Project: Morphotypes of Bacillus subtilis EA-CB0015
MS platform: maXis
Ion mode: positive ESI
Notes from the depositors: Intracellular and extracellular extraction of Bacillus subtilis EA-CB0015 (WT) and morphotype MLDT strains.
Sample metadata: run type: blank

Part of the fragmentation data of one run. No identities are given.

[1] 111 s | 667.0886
152.9840 [4] 418.9654 [4] 540.0025 [11] 557.9188 [4] 602.0125 [7] 603.0328 [5] 622.0306 [100] 623.0291 [19]

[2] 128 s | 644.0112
289.0023 [7] 316.9421 [6] 351.1890 [6] 393.9757 [9] 401.8354 [6] 455.9951 [6] 477.9813 [6] 518.0107 [16] 539.9891 [6] 542.0297 [8] 562.0153 [10] 582.0057 [19] 602.0202 [100] 603.0137 [7] 603.0450 [12] 619.8971 [6] 637.9609 [7] 644.0035 [88]

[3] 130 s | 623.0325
289.9402 [6] 290.9240 [5] 331.9528 [11] 351.9578 [10] 353.9538 [6] 393.9686 [24] 395.9646 [5] 413.9753 [14] 415.9714 [14] 455.9867 [20] 457.9809 [7] 475.9929 [23] 477.9873 [41] 478.9857 [5] 540.0051 [100] 541.0056 [12] 558.0153 [35] 623.0312 [98]

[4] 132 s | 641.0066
213.9746 [5] 332.9254 [5] 359.9805 [6] 398.9670 [6] 540.0046 [7] 562.0162 [7] 573.2601 [5] 582.0253 [10] 601.9324 [9] 602.0288 [100] 602.9485 [6] 603.0381 [21] 603.0940 [6] 631.1172 [7] 641.0066 [17]

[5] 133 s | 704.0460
197.0134 [5] 357.2287 [6] 378.9676 [5] 519.0095 [6] 530.7369 [6] 582.9942 [6] 602.0214 [27] 603.0287 [11] 622.0403 [8] 639.9562 [5] 643.9250 [13] 644.0096 [100] 645.0203 [7] 646.0213 [9] 657.9268 [5] 685.9697 [10]

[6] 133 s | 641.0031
191.9535 [6] 209.9585 [5] 254.9237 [4] 280.9726 [6] 437.0898 [5] 455.9845 [6] 490.9542 [4] 561.9970 [5] 602.0250 [100] 603.0181 [18] 617.9690 [5] 637.9628 [5] 640.9983 [7]

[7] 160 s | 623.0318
287.9474 [6] 289.9432 [8] 290.9277 [5] 331.9523 [12] 351.9561 [9] 353.9555 [6] 393.9691 [25] 395.9641 [6] 413.9738 [15] 415.9710 [13] 455.9861 [22] 457.9800 [6] 475.9918 [24] 477.9885 [41] 540.0044 [100] 541.0089 [12] 558.0148 [37] 623.0316 [95]

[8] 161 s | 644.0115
249.1075 [5] 274.9288 [8] 303.9539 [6] 352.9299 [5] 390.9722 [5] 497.0101 [6] 537.9995 [8] 539.9988 [8] 545.1888 [5] 577.9554 [6] 582.0292 [10] 583.0389 [10] 595.9935 [6] 602.0244 [100] 603.0210 [12] 617.9540 [5] 638.9843 [7] 644.0109 [58]

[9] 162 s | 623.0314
289.9422 [7] 331.9525 [12] 351.9574 [8] 353.9552 [6] 373.9630 [5] 393.9685 [21] 395.9640 [5] 413.9753 [15] 415.9712 [14] 455.9847 [21] 457.9797 [6] 475.9917 [22] 477.9881 [39] 478.9877 [5] 540.0052 [100] 541.0067 [11] 558.0156 [37] 623.0317 [88]

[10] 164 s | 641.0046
232.9238 [4] 455.9919 [5] 478.0038 [4] 505.0591 [5] 517.9994 [5] 538.0298 [4] 540.0126 [8] 581.8696 [4] 582.0125 [13] 601.9125 [4] 602.0176 [100] 603.0212 [9] 617.9745 [5] 622.0184 [6] 631.0085 [7] 637.9090 [5] 637.9791 [5] 641.0021 [13]

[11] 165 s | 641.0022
247.9302 [5] 263.7171 [5] 354.9241 [5] 367.9137 [6] 452.9848 [5] 477.9762 [5] 538.0177 [5] 540.0204 [12] 564.0161 [5] 582.0287 [6] 602.0282 [100] 603.0256 [19] 604.0563 [5] 622.0445 [5] 637.9833 [5] 641.0005 [5]

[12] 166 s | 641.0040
203.0557 [4] 225.9693 [4] 329.0018 [6] 331.2172 [5] 359.8433 [6] 373.9663 [6] 527.1744 [5] 539.9945 [5] 542.0159 [4] 582.0080 [5] 584.8563 [4] 601.9050 [5] 602.0198 [100] 603.0248 [14] 603.2177 [4] 622.0361 [5] 637.9681 [7] 641.0029 [13]

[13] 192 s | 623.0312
289.9419 [8] 290.9272 [4] 291.9371 [5] 331.9526 [11] 351.9579 [9] 353.9520 [5] 393.9677 [23] 413.9746 [15] 415.9702 [14] 455.9866 [22] 457.9831 [7] 475.9911 [23] 477.9880 [36] 478.9848 [4] 540.0048 [100] 541.0070 [11] 558.0156 [32] 623.0313 [79]

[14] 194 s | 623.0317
289.9437 [7] 290.9250 [5] 291.9378 [5] 329.9549 [4] 331.9525 [12] 351.9589 [8] 353.9553 [5] 393.9691 [20] 413.9753 [16] 415.9707 [14] 455.9868 [20] 457.9809 [5] 475.9914 [24] 477.9885 [36] 540.0049 [95] 541.0073 [11] 558.0158 [32] 623.0320 [100]

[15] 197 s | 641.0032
246.9395 [6] 292.8997 [6] 317.9856 [7] 415.9732 [8] 457.9936 [9] 476.9615 [6] 492.1106 [6] 518.0125 [7] 582.0126 [17] 601.9581 [13] 602.0234 [100] 603.0305 [22] 619.9544 [7] 622.0191 [7] 637.9673 [10] 640.9999 [10]

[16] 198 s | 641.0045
212.0172 [6] 248.9797 [7] 250.9110 [6] 304.7810 [4] 394.9456 [5] 456.8935 [5] 518.0075 [10] 539.9965 [9] 562.0116 [8] 582.0130 [19] 599.1918 [5] 602.0170 [100] 603.0128 [7] 603.0472 [6] 605.0583 [5] 621.9950 [5] 638.0041 [4] 641.0117 [23]

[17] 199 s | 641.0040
253.0453 [5] 270.9940 [5] 316.9181 [6] 386.1344 [6] 412.9734 [5] 413.9712 [5] 460.9920 [7] 518.0002 [9] 520.0115 [8] 537.9969 [7] 541.0074 [7] 582.0128 [9] 601.9664 [8] 602.0242 [100] 603.0046 [8] 603.0444 [10] 637.9818 [6] 641.0048 [13]

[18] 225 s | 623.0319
269.9348 [6] 289.9414 [7] 290.9269 [5] 331.9524 [14] 351.9579 [9] 353.9555 [5] 393.9690 [24] 395.9641 [5] 413.9761 [15] 415.9701 [15] 455.9853 [21] 457.9814 [7] 475.9920 [23] 477.9883 [39] 540.0055 [100] 541.0099 [13] 558.0145 [32] 623.0325 [85]

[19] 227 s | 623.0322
287.9455 [4] 289.9413 [7] 290.9284 [5] 331.9529 [12] 351.9592 [9] 353.9556 [4] 393.9683 [24] 413.9763 [15] 415.9708 [15] 455.9859 [22] 457.9837 [6] 475.9926 [22] 477.9886 [40] 478.9895 [5] 540.0052 [100] 541.0082 [11] 558.0162 [32] 623.0321 [86]

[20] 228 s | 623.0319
289.9440 [6] 290.9252 [4] 291.9374 [4] 331.9530 [14] 333.9481 [5] 351.9581 [10] 393.9699 [24] 395.9652 [5] 413.9740 [15] 415.9703 [15] 455.9867 [21] 457.9836 [7] 475.9927 [25] 477.9876 [41] 540.0049 [100] 541.0085 [11] 558.0169 [35] 623.0317 [93]

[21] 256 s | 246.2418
97.0692 [5] 102.0929 [7] 124.9937 [5] 146.1101 [5] 149.0685 [5] 157.1672 [5] 190.0959 [4] 190.9669 [4] 198.0126 [5] 202.0062 [4] 226.2116 [9] 228.2303 [20] 229.2307 [6] 230.1144 [4] 244.2001 [4] 246.2400 [100]

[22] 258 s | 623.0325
289.9410 [9] 290.9271 [6] 329.9560 [6] 331.9524 [14] 351.9575 [11] 353.9527 [6] 393.9695 [27] 413.9757 [19] 415.9706 [17] 455.9861 [21] 457.9849 [6] 475.9919 [28] 477.9881 [48] 540.0050 [99] 541.0081 [13] 558.0151 [39] 559.0186 [5] 623.0316 [100]

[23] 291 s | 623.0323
289.9399 [9] 290.9258 [6] 329.9554 [5] 331.9518 [11] 333.9458 [6] 351.9576 [10] 353.9531 [8] 393.9686 [27] 413.9764 [17] 415.9696 [16] 455.9855 [22] 457.9818 [6] 475.9924 [24] 477.9881 [39] 540.0052 [100] 541.0065 [11] 558.0144 [39] 623.0313 [89]

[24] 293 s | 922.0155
301.0515 [3] 311.1449 [2] 321.9648 [2] 462.9705 [2] 469.3468 [3] 484.7893 [2] 536.0448 [2] 622.0212 [4] 749.7022 [2] 789.9922 [4] 922.0145 [100]

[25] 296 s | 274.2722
102.0974 [7] 106.0917 [7] 136.0058 [3] 137.0634 [3] 161.0354 [3] 212.2379 [5] 220.0921 [4] 228.9404 [3] 230.2521 [8] 233.9489 [3] 256.2601 [16] 258.9464 [3] 274.2716 [100]

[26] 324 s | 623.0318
125.9938 [5] 289.9420 [9] 331.9516 [13] 351.9603 [10] 353.9536 [6] 373.9655 [6] 393.9682 [29] 395.9662 [6] 413.9758 [19] 415.9708 [14] 455.9858 [21] 457.9809 [6] 475.9920 [27] 477.9876 [45] 540.0052 [100] 541.0083 [11] 558.0160 [35] 623.0328 [81]

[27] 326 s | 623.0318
289.9412 [8] 290.9258 [6] 331.9521 [15] 333.9489 [7] 351.9589 [9] 353.9534 [7] 393.9693 [29] 413.9728 [15] 415.9715 [16] 455.9865 [23] 457.9808 [5] 475.9923 [24] 477.9869 [47] 478.9893 [6] 540.0051 [100] 541.0065 [15] 558.0145 [35] 623.0317 [90]

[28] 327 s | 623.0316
287.9488 [6] 289.9424 [7] 329.9563 [6] 331.9503 [12] 351.9598 [10] 353.9524 [7] 393.9686 [26] 413.9744 [16] 415.9725 [15] 455.9868 [21] 457.9824 [7] 475.9917 [28] 477.9888 [40] 478.9881 [6] 540.0052 [100] 541.0084 [12] 558.0167 [34] 623.0316 [91]

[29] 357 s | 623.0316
289.9425 [9] 290.9255 [5] 331.9521 [14] 351.9603 [9] 353.9551 [6] 373.9658 [7] 393.9677 [26] 413.9757 [17] 415.9707 [16] 455.9850 [23] 457.9814 [6] 475.9920 [28] 477.9870 [41] 478.9917 [6] 540.0055 [100] 541.0100 [13] 558.0159 [36] 623.0315 [89]

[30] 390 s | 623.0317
125.9945 [5] 269.9372 [5] 289.9441 [7] 291.9373 [7] 329.9571 [5] 331.9526 [11] 351.9584 [8] 393.9673 [28] 413.9762 [14] 415.9713 [15] 455.9865 [22] 457.9807 [7] 475.9937 [23] 477.9878 [40] 540.0059 [100] 541.0056 [9] 558.0172 [35] 623.0325 [78]

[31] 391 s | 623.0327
289.9414 [7] 290.9271 [6] 331.9528 [13] 351.9588 [9] 352.9471 [6] 391.9715 [6] 393.9675 [26] 413.9752 [16] 415.9711 [15] 455.9866 [21] 457.9782 [6] 475.9912 [25] 477.9872 [41] 478.9863 [6] 540.0045 [100] 541.0046 [13] 558.0148 [35] 623.0309 [81]

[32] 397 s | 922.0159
241.1603 [3] 259.0912 [3] 270.9838 [3] 292.8141 [4] 314.7818 [3] 348.8724 [4] 458.8928 [3] 497.2897 [3] 542.0941 [3] 789.4832 [3] 790.9849 [4] 922.0125 [100]

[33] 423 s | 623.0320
289.9407 [9] 290.9262 [7] 331.9521 [15] 351.9572 [11] 353.9546 [7] 373.9624 [7] 393.9677 [24] 395.9642 [8] 413.9738 [18] 415.9713 [15] 455.9863 [22] 457.9804 [10] 475.9933 [27] 477.9895 [42] 540.0052 [100] 541.0105 [10] 558.0147 [38] 623.0306 [86]

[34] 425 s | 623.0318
287.9468 [5] 289.9409 [6] 291.9398 [6] 331.9514 [12] 349.9631 [5] 351.9595 [12] 353.9545 [6] 393.9690 [24] 413.9784 [14] 415.9701 [15] 455.9865 [19] 457.9821 [6] 475.9926 [24] 477.9885 [42] 540.0054 [100] 541.0073 [11] 558.0177 [36] 623.0334 [80]

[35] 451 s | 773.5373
161.0573 [5] 195.0037 [100] 196.0065 [7] 207.2112 [6] 303.0204 [4] 537.4902 [6] 569.7946 [5] 579.5508 [12] 580.5298 [10] 601.5203 [5] 628.4966 [4] 757.1155 [4] 769.4576 [4] 771.5085 [4] 773.5316 [9]

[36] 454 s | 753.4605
124.1235 [6] 145.1040 [7] 184.8886 [7] 198.9744 [100] 204.1762 [6] 216.9809 [6] 225.2209 [7] 249.2611 [7] 313.2726 [8] 336.8821 [9] 424.3488 [6] 485.1679 [7] 497.2086 [7] 565.5270 [17] 566.4966 [6] 579.5361 [36] 580.5288 [34] 753.4707 [50]

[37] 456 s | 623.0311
125.9951 [5] 289.9414 [9] 331.9536 [16] 333.9465 [7] 351.9564 [13] 373.9628 [7] 393.9678 [26] 413.9758 [19] 415.9724 [17] 455.9856 [23] 457.9789 [11] 475.9913 [29] 477.9863 [46] 478.9859 [8] 540.0052 [100] 541.0063 [13] 558.0153 [36] 623.0314 [94]

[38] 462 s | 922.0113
133.9824 [4] 198.9745 [8] 220.9697 [4] 267.0843 [3] 292.8550 [4] 371.2602 [4] 423.1762 [4] 560.1279 [3] 683.3026 [4] 753.4802 [12] 755.3917 [4] 781.5130 [6] 922.0093 [100]

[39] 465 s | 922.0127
124.0890 [8] 198.9762 [16] 239.2441 [6] 373.0039 [7] 403.9165 [5] 446.7186 [5] 466.2307 [6] 497.3695 [7] 551.4815 [5] 688.9659 [5] 753.4692 [5] 781.5209 [7] 782.3897 [7] 782.5110 [7] 838.0974 [6] 922.0131 [100]

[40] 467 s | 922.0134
198.9736 [16] 384.2009 [5] 402.7320 [4] 453.9467 [6] 496.0672 [6] 551.5004 [5] 565.5130 [5] 579.2686 [5] 753.4528 [9] 781.4050 [6] 781.5038 [6] 782.5037 [5] 783.5001 [5] 922.0150 [100]

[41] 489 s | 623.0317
289.9415 [8] 290.9254 [6] 331.9524 [18] 351.9571 [9] 353.9527 [6] 373.9647 [6] 393.9675 [30] 413.9746 [18] 415.9699 [15] 455.9851 [26] 457.9821 [7] 475.9919 [28] 477.9882 [41] 478.9834 [6] 540.0051 [100] 541.0050 [10] 558.0176 [33] 623.0320 [86]

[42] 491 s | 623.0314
289.9416 [10] 290.9261 [6] 331.9486 [9] 351.9603 [9] 353.9522 [6] 373.9628 [6] 393.9709 [23] 413.9757 [15] 415.9714 [15] 455.9879 [20] 457.9886 [6] 475.9925 [24] 477.9904 [40] 478.9835 [6] 540.0063 [100] 541.0049 [9] 558.0135 [28] 623.0322 [80]

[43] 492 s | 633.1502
223.0623 [12] 225.0576 [16] 229.0394 [7] 281.0522 [8] 285.0045 [7] 286.0194 [11] 287.0046 [8] 299.0722 [6] 300.0611 [15] 355.0673 [12] 356.0628 [7] 357.0640 [20] 358.0703 [16] 360.0308 [7] 361.0308 [9] 363.0278 [9] 373.0792 [7] 633.1502 [100]

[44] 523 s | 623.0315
125.9941 [6] 287.9449 [7] 289.9401 [11] 331.9521 [14] 351.9571 [7] 353.9523 [7] 393.9691 [26] 395.9632 [7] 413.9749 [18] 415.9706 [19] 455.9840 [23] 457.9803 [6] 475.9941 [25] 477.9886 [45] 540.0059 [100] 541.0072 [11] 558.0146 [34] 623.0319 [80]

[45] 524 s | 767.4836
123.0826 [5] 137.1393 [8] 179.1019 [6] 198.9734 [100] 216.9864 [11] 239.2305 [7] 279.1965 [6] 284.8118 [8] 313.2614 [6] 327.2816 [6] 369.3366 [6] 489.2648 [10] 551.5063 [28] 552.5110 [10] 579.5344 [13] 593.5518 [11] 595.5632 [7] 767.4808 [44]

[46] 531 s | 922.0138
101.0807 [7] 127.0214 [11] 177.9934 [6] 184.8954 [7] 190.9009 [6] 193.2021 [6] 198.9721 [8] 284.8133 [5] 288.8395 [7] 295.1663 [6] 551.5043 [9] 565.5110 [6] 781.4826 [6] 782.5121 [5] 922.0071 [100]

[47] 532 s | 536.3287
147.1174 [9] 253.0413 [100] 254.0442 [12] 271.0530 [14] 282.2795 [6] 309.1038 [93] 310.1051 [18] 327.1140 [9] 365.1645 [89] 366.1684 [20] 383.1749 [4] 421.2319 [9] 422.2277 [3] 499.2734 [4]

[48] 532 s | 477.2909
147.1170 [8] 177.0132 [7] 253.0421 [100] 254.0442 [16] 271.0506 [5] 309.1028 [46] 310.1076 [5] 365.1659 [17] 366.1643 [4]

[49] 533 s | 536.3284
225.2183 [4] 253.0401 [100] 254.0428 [13] 254.2466 [3] 271.0517 [8] 281.2925 [4] 282.2791 [27] 283.2680 [4] 283.2833 [5] 300.3133 [4] 309.1060 [90] 310.1054 [24] 327.1122 [8] 328.1175 [5] 365.1677 [73] 366.1768 [17] 421.2296 [8] 499.2666 [3]

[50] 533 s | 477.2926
109.0833 [6] 147.1245 [8] 152.0538 [5] 153.0724 [6] 235.1329 [9] 251.0558 [6] 253.0419 [100] 254.0465 [28] 271.0584 [12] 272.0601 [5] 309.1040 [58] 310.1089 [12] 319.8075 [6] 327.0992 [7] 365.1584 [19] 365.1942 [7] 366.1653 [7] 383.1740 [6]

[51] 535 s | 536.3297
109.1061 [6] 147.1188 [8] 165.0557 [10] 253.0421 [100] 254.0501 [20] 271.0486 [14] 281.2882 [9] 282.2790 [77] 283.2798 [17] 309.1060 [90] 310.1068 [19] 311.1118 [9] 327.1128 [7] 365.1677 [68] 366.1668 [14] 421.1870 [6] 453.7832 [6] 497.2867 [7]

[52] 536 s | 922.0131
137.1336 [7] 149.0852 [6] 184.1462 [6] 191.0727 [7] 194.9995 [10] 198.9716 [9] 259.8977 [7] 383.1826 [6] 458.3190 [7] 478.2202 [8] 509.4534 [6] 541.1735 [6] 551.5008 [14] 552.4893 [6] 561.0718 [6] 753.4808 [13] 789.9867 [7] 922.0146 [100]

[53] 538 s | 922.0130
195.0012 [7] 198.9737 [11] 201.1123 [6] 222.2394 [6] 225.8733 [8] 261.1259 [6] 368.0688 [6] 428.2655 [6] 437.2065 [6] 484.1457 [6] 504.1193 [7] 551.5011 [21] 552.4962 [14] 565.5134 [7] 611.8325 [6] 754.4951 [8] 782.4955 [11] 922.0111 [100]

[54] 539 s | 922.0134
138.1318 [5] 191.1335 [5] 198.9701 [9] 200.0546 [5] 251.1312 [6] 264.9249 [6] 295.1026 [5] 331.0757 [8] 353.2489 [6] 503.4105 [7] 551.5092 [17] 552.5734 [6] 580.5291 [5] 583.0002 [6] 753.4694 [6] 781.4854 [6] 789.9821 [8] 922.0223 [100]

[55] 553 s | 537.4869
111.1204 [7] 147.1193 [7] 209.0827 [8] 253.0444 [25] 281.2896 [14] 282.2776 [100] 283.2888 [21] 299.3055 [17] 309.1045 [24] 310.1158 [9] 318.7863 [11] 336.8069 [9] 349.2748 [6] 362.8333 [6] 365.1627 [15] 381.8022 [9] 415.8029 [7] 537.4838 [19]

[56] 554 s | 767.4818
109.1042 [9] 147.1219 [6] 190.8997 [6] 198.9740 [100] 216.9855 [14] 237.1050 [7] 239.2337 [10] 299.2574 [6] 313.2665 [7] 455.1159 [5] 511.2314 [10] 551.5032 [59] 552.5003 [26] 579.5219 [10] 580.5386 [9] 594.5558 [10] 647.4133 [7] 767.4778 [57]

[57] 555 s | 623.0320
289.9406 [7] 290.9231 [5] 311.9487 [5] 331.9504 [16] 351.9570 [10] 391.9728 [6] 393.9681 [23] 413.9734 [13] 415.9700 [13] 455.9848 [21] 457.9799 [7] 475.9921 [25] 477.9897 [37] 478.9882 [7] 540.0057 [100] 541.0105 [10] 558.0164 [39] 623.0333 [75]

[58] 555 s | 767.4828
95.0900 [13] 123.1209 [9] 198.9756 [100] 216.9857 [27] 285.2394 [6] 313.2679 [11] 315.2268 [10] 341.3021 [14] 437.1891 [10] 451.2174 [6] 489.2620 [7] 537.4901 [10] 551.4984 [67] 552.5079 [28] 579.5275 [15] 580.5417 [10] 593.5503 [9] 767.4836 [56]

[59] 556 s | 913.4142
195.0027 [100] 537.4898 [4] 551.5016 [10] 552.5054 [4] 573.4738 [4] 745.4990 [15] 746.5079 [5] 767.4883 [3]

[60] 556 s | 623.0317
125.9939 [6] 289.9419 [10] 331.9550 [10] 333.9455 [5] 351.9585 [11] 353.9561 [7] 373.9612 [5] 393.9699 [22] 413.9735 [13] 415.9706 [16] 455.9879 [18] 457.9823 [8] 475.9939 [24] 477.9879 [40] 540.0052 [100] 541.0082 [13] 558.0119 [31] 623.0336 [89]

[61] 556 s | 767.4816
176.9961 [6] 198.9757 [100] 216.9846 [13] 239.2349 [7] 313.2730 [14] 315.2295 [6] 327.2898 [10] 437.1925 [5] 489.2608 [11] 511.2508 [7] 551.5026 [44] 552.4611 [6] 552.5065 [23] 579.5325 [10] 580.5261 [6] 593.4653 [7] 593.5515 [16] 767.4802 [36]

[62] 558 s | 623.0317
287.9463 [7] 289.9403 [7] 291.9395 [6] 331.9559 [15] 333.9500 [7] 351.9585 [9] 373.9658 [6] 393.9696 [29] 413.9757 [17] 415.9705 [15] 455.9842 [21] 457.9796 [7] 475.9925 [30] 477.9882 [37] 540.0052 [100] 541.0096 [11] 558.0165 [29] 623.0322 [80]

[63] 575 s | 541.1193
165.9951 [4] 167.0571 [5] 186.1217 [5] 231.0080 [5] 239.0956 [9] 241.0842 [6] 243.1189 [5] 276.1574 [6] 282.2658 [7] 283.0458 [7] 283.2789 [7] 299.0633 [17] 301.0547 [15] 302.0601 [9] 346.9700 [6] 347.9689 [4] 393.1452 [4] 541.1189 [100]

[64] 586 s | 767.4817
95.0931 [4] 137.1337 [4] 176.9898 [6] 198.9740 [100] 216.9823 [10] 299.2605 [3] 313.2765 [3] 341.3068 [3] 409.1674 [4] 489.2618 [3] 551.5000 [21] 552.5027 [12] 767.4845 [36]

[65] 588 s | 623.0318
269.9381 [12] 289.9419 [8] 291.9375 [8] 292.9255 [9] 329.9565 [10] 331.9549 [19] 351.9586 [9] 393.9668 [40] 413.9731 [15] 415.9708 [18] 455.9846 [28] 457.9822 [14] 475.9931 [37] 477.9885 [65] 540.0041 [100] 541.0066 [22] 558.0158 [31] 623.0309 [85]

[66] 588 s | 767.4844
95.0912 [4] 109.1044 [5] 123.0461 [5] 123.1139 [3] 124.9436 [3] 198.9733 [100] 216.9802 [10] 235.1608 [3] 253.2484 [3] 313.2783 [5] 423.1934 [4] 490.2595 [4] 525.2510 [3] 551.5024 [40] 552.5087 [19] 579.5366 [4] 593.5469 [4] 767.4763 [40]

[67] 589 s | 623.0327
289.9451 [8] 292.9294 [6] 331.9515 [13] 349.9635 [6] 351.9572 [12] 371.9710 [8] 393.9690 [23] 395.9611 [7] 413.9796 [18] 415.9726 [14] 455.9865 [21] 457.9795 [9] 475.9950 [25] 477.9847 [40] 540.0065 [100] 541.0065 [14] 558.0140 [36] 623.0316 [87]

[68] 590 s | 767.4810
125.0540 [3] 130.1611 [3] 198.9745 [100] 199.9762 [4] 216.9864 [9] 301.2215 [4] 313.2691 [6] 327.2863 [3] 437.1988 [3] 475.2413 [3] 489.2673 [4] 511.2392 [4] 551.5037 [39] 552.5119 [14] 579.5219 [7] 593.5468 [5] 594.5515 [3] 767.4830 [63]

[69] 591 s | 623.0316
291.9338 [10] 311.9439 [9] 331.9526 [18] 351.9556 [11] 352.9428 [8] 353.9472 [10] 393.9691 [29] 413.9759 [23] 415.9668 [22] 455.9893 [23] 457.9826 [7] 475.9901 [47] 477.9886 [56] 478.9894 [8] 540.0072 [100] 541.0133 [10] 558.0175 [38] 623.0326 [98]

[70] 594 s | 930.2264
195.0023 [100] 211.0968 [12] 285.9970 [11] 299.0564 [18] 355.0629 [20] 356.0699 [35] 357.0655 [42] 358.0673 [11] 359.0329 [25] 361.0242 [21] 371.0985 [23] 429.0800 [11] 430.0841 [20] 432.0925 [13] 551.5079 [17] 759.5076 [13] 767.5068 [15] 930.2280 [33]

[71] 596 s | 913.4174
176.9945 [5] 194.9738 [9] 195.0023 [100] 196.0095 [5] 197.0697 [4] 198.9734 [7] 216.9887 [4] 237.1091 [4] 239.0931 [5] 387.1844 [4] 551.4981 [22] 553.4950 [4] 573.3430 [4] 573.4896 [5] 745.4998 [20] 746.5093 [10] 767.4776 [9] 768.4720 [5]

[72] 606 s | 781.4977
164.0829 [7] 173.0269 [7] 176.9944 [8] 181.0831 [7] 198.9732 [100] 214.9531 [13] 239.2342 [6] 282.1335 [6] 295.0245 [6] 323.1540 [7] 495.2468 [7] 511.2381 [6] 551.5012 [9] 565.5161 [12] 567.5219 [7] 593.5703 [8] 707.3677 [7] 781.5019 [53]

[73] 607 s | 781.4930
95.0916 [12] 194.9592 [6] 195.0514 [6] 198.9738 [100] 214.9455 [11] 216.9872 [12] 225.0665 [6] 285.2360 [6] 304.9942 [6] 341.0298 [6] 439.1894 [6] 517.2754 [7] 539.2657 [7] 551.5103 [21] 565.5231 [19] 566.5211 [16] 593.5540 [7] 781.4923 [59]

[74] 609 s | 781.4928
125.1261 [5] 176.9968 [6] 195.0153 [4] 198.9730 [100] 199.9850 [6] 216.9867 [19] 239.2447 [5] 299.2557 [5] 313.2729 [4] 341.3017 [5] 341.9049 [4] 383.1652 [4] 410.2259 [4] 475.2318 [4] 565.5209 [13] 566.5286 [8] 567.5266 [4] 781.4987 [45]
